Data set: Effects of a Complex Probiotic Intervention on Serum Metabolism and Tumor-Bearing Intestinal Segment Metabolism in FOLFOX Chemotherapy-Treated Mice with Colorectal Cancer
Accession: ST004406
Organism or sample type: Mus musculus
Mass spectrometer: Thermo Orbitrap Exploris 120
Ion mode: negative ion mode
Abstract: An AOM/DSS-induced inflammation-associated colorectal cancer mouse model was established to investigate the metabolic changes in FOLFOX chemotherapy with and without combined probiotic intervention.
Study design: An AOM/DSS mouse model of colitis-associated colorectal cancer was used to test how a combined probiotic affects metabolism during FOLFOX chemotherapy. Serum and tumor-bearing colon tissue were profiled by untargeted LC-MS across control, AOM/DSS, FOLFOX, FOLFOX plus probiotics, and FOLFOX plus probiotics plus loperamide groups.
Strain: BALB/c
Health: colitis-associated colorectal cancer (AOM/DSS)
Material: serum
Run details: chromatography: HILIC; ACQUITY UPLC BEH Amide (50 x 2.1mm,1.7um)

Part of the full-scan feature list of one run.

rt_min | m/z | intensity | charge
0.78 | 834.581 | 3.1e5 | 1
0.78 | 389.180 | 2.7e5 | -
0.78 | 115.003 | 1.7e5 | -
0.78 | 823.573 | 1.6e5 | -
0.78 | 215.001 | 1.1e5 | -
0.78 | 265.074 | 1.0e5 | -
0.78 | 133.050 | 9.7e4 | -
0.79 | 240.035 | 1.3e6 | -
0.79 | 870.579 | 4.8e5 | 1
0.79 | 127.001 | 3.6e5 | -
0.79 | 93.841 | 1.5e5 | -
0.81 | 218.045 | 1.6e6 | 1
0.81 | 146.965 | 1.2e6 | -
0.81 | 315.216 | 6.1e5 | 1
0.81 | 868.562 | 5.0e5 | 1
0.81 | 184.985 | 4.7e5 | -
0.81 | 483.271 | 4.4e5 | 1
0.81 | 445.294 | 3.1e5 | -
0.81 | 897.601 | 3.0e5 | 1
0.81 | 892.561 | 2.6e5 | -
0.81 | 147.946 | 1.9e5 | -
0.81 | 956.574 | 1.7e5 | 1
0.81 | 354.235 | 1.6e5 | -
0.81 | 858.581 | 1.3e5 | -
0.81 | 167.061 | 1.2e5 | -
0.81 | 103.956 | 1.1e5 | -
0.81 | 146.060 | 1.1e5 | -
0.81 | 383.206 | 1.1e5 | -
0.81 | 929.546 | 9.8e4 | -
0.82 | 87.005 | 1.1e6 | -
0.82 | 954.560 | 2.1e5 | -
0.82 | 982.595 | 2.1e5 | 1
0.82 | 253.055 | 1.7e5 | -
0.82 | 207.059 | 1.6e5 | -
0.82 | 165.018 | 1.5e5 | -
0.82 | 471.222 | 1.5e5 | -
0.82 | 170.014 | 1.5e5 | -
0.82 | 137.035 | 1.4e5 | -
0.82 | 397.013 | 1.2e5 | -
0.82 | 313.200 | 1.2e5 | -
0.82 | 252.071 | 1.1e5 | -
0.82 | 432.149 | 1.0e5 | -
0.82 | 766.458 | 8.5e4 | -
0.82 | 425.179 | 7.9e4 | -
0.83 | 239.091 | 9.0e5 | 1
0.83 | 386.080 | 2.7e5 | -
0.83 | 87.029 | 2.0e5 | -
0.83 | 87.001 | 1.9e5 | -
0.83 | 221.081 | 1.6e5 | -
0.83 | 118.992 | 1.4e5 | -
0.83 | 93.034 | 1.2e5 | -
0.83 | 517.388 | 1.2e5 | -
0.83 | 998.569 | 1.1e5 | -
0.83 | 930.560 | 1.1e5 | -
0.83 | 360.933 | 1.1e5 | -
0.83 | 143.991 | 8.1e4 | -
0.84 | 369.227 | 1.7e6 | 1
0.84 | 341.268 | 1.6e6 | -
0.84 | 112.015 | 9.2e5 | -
0.84 | 171.985 | 6.5e5 | -
0.84 | 157.050 | 5.3e5 | -
0.84 | 359.188 | 4.0e5 | -
0.84 | 417.139 | 3.5e5 | -
0.84 | 375.181 | 2.9e5 | -
0.84 | 135.066 | 2.3e5 | -
0.84 | 195.086 | 2.3e5 | -
0.84 | 432.222 | 2.1e5 | -
0.84 | 235.045 | 2.0e5 | -
0.84 | 153.055 | 2.0e5 | -
0.84 | 162.939 | 2.0e5 | -
0.84 | 349.089 | 1.8e5 | -
0.84 | 491.372 | 1.3e5 | -
0.84 | 218.988 | 1.1e5 | -
0.84 | 279.008 | 7.5e4 | -
0.85 | 339.252 | 1.3e6 | -
0.85 | 87.045 | 7.2e5 | -
0.85 | 353.232 | 6.1e5 | -
0.85 | 155.020 | 4.9e5 | -
0.85 | 187.046 | 3.8e5 | -
0.85 | 899.680 | 2.6e5 | 1
0.85 | 187.959 | 2.1e5 | -
0.85 | 143.071 | 1.8e5 | -
0.85 | 862.578 | 1.7e5 | -
0.85 | 595.492 | 1.6e5 | -
0.85 | 894.578 | 1.4e5 | -
0.85 | 395.169 | 1.2e5 | -
0.85 | 467.372 | 1.2e5 | -
0.85 | 465.356 | 1.1e5 | -
0.85 | 336.225 | 1.1e5 | -
0.85 | 368.214 | 1.1e5 | -
0.85 | 130.058 | 1.1e5 | -
0.85 | 430.206 | 1.0e5 | -
0.86 | 212.980 | 1.4e6 | 1
0.86 | 174.055 | 6.0e5 | -
0.86 | 325.237 | 5.7e5 | -
0.86 | 300.986 | 3.1e5 | -
0.86 | 307.003 | 3.0e5 | -
0.86 | 250.056 | 2.0e5 | -
0.86 | 322.977 | 1.4e5 | -
0.86 | 344.959 | 1.4e5 | -
0.86 | 432.975 | 1.3e5 | -
0.86 | 920.597 | 1.3e5 | -
0.86 | 192.022 | 1.2e5 | -
0.86 | 328.042 | 1.1e5 | -
0.86 | 327.179 | 1.1e5 | -
0.86 | 241.038 | 1.0e5 | -
0.86 | 132.867 | 1.0e5 | -
0.87 | 399.183 | 3.5e5 | -
0.87 | 327.252 | 2.6e5 | -
0.87 | 281.069 | 2.5e5 | -
0.87 | 893.566 | 1.4e5 | -
0.87 | 229.019 | 1.2e5 | -
0.87 | 278.050 | 1.2e5 | -
0.87 | 833.513 | 1.1e5 | -
0.87 | 285.009 | 9.9e4 | -
0.88 | 257.174 | 1.1e6 | 1
0.88 | 200.128 | 8.0e5 | 1
0.88 | 244.997 | 6.1e5 | -
0.88 | 272.991 | 4.5e5 | -
0.88 | 361.112 | 4.1e5 | -
0.88 | 389.107 | 3.8e5 | -
0.89 | 191.019 | 1.8e6 | -
0.89 | 259.190 | 5.6e5 | -
0.89 | 301.091 | 3.8e5 | -
0.89 | 417.024 | 3.4e5 | -
0.89 | 251.077 | 2.8e5 | -
0.89 | 433.001 | 2.8e5 | -
0.89 | 257.076 | 2.5e5 | -
0.89 | 287.185 | 2.3e5 | -
0.89 | 190.050 | 1.9e5 | -
0.89 | 294.928 | 1.9e5 | -
0.89 | 345.092 | 1.7e5 | -
0.89 | 296.926 | 1.3e5 | -
0.89 | 899.530 | 1.2e5 | -
0.89 | 143.034 | 1.0e5 | -
0.89 | 365.088 | 9.8e4 | -
0.89 | 299.185 | 9.2e4 | -
0.90 | 173.117 | 4.1e5 | -
0.90 | 172.040 | 3.4e5 | -
0.90 | 902.542 | 2.8e5 | -
0.90 | 558.996 | 2.3e5 | -
0.90 | 438.064 | 2.0e5 | -
0.90 | 411.009 | 1.9e5 | -
0.90 | 761.529 | 1.9e5 | -
0.90 | 138.019 | 1.6e5 | -
0.90 | 881.516 | 1.6e5 | -
0.90 | 296.984 | 1.4e5 | -
0.90 | 467.936 | 1.2e5 | -
0.90 | 856.501 | 1.1e5 | -
0.90 | 619.279 | 1.0e5 | -
0.92 | 323.002 | 8.8e5 | -
0.92 | 617.270 | 7.2e5 | -
0.92 | 543.022 | 6.2e5 | 1
0.92 | 527.048 | 5.7e5 | 1
0.92 | 978.587 | 4.7e5 | 1
0.92 | 285.963 | 3.9e5 | -
0.92 | 377.268 | 3.2e5 | -
0.92 | 930.591 | 2.9e5 | -
0.92 | 363.072 | 2.7e5 | -
0.92 | 127.014 | 2.5e5 | -
0.92 | 479.299 | 2.2e5 | -
0.92 | 1002.588 | 2.0e5 | -
0.92 | 377.051 | 1.7e5 | -
0.92 | 407.979 | 1.3e5 | -
0.92 | 417.320 | 1.3e5 | -
0.92 | 344.984 | 1.3e5 | -
0.92 | 838.971 | 1.2e5 | -
0.92 | 375.077 | 1.2e5 | -
0.92 | 1004.600 | 1.1e5 | -
0.92 | 380.173 | 1.0e5 | -
0.92 | 295.226 | 8.2e4 | -
0.93 | 129.019 | 1.7e6 | 1
0.93 | 982.620 | 1.4e6 | 1
0.93 | 669.018 | 1.0e6 | 1
0.93 | 391.283 | 1.0e6 | 1
0.93 | 533.975 | 6.6e5 | 1
0.93 | 139.001 | 4.6e5 | -
0.93 | 569.330 | 4.2e5 | -
0.93 | 873.064 | 4.0e5 | 1
0.93 | 121.999 | 4.0e5 | -
0.93 | 889.037 | 3.5e5 | 1
0.93 | 857.090 | 3.1e5 | -
0.93 | 335.077 | 3.0e5 | -
0.93 | 1006.618 | 2.8e5 | 1
0.93 | 424.085 | 2.2e5 | -
0.93 | 860.532 | 1.8e5 | -
0.93 | 456.990 | 1.7e5 | -
0.93 | 974.014 | 1.6e5 | -
0.93 | 350.088 | 1.5e5 | -
0.93 | 447.203 | 1.4e5 | -
0.93 | 1039.566 | 1.2e5 | -
0.93 | 521.031 | 1.2e5 | -
0.93 | 390.088 | 1.2e5 | -
0.93 | 312.957 | 1.2e5 | -
0.93 | 358.005 | 1.2e5 | -
0.93 | 858.518 | 9.4e4 | -
0.93 | 211.132 | 8.5e4 | -
0.93 | 718.536 | 8.1e4 | -
0.94 | 518.001 | 1.6e6 | 1
0.94 | 502.028 | 1.1e6 | 1
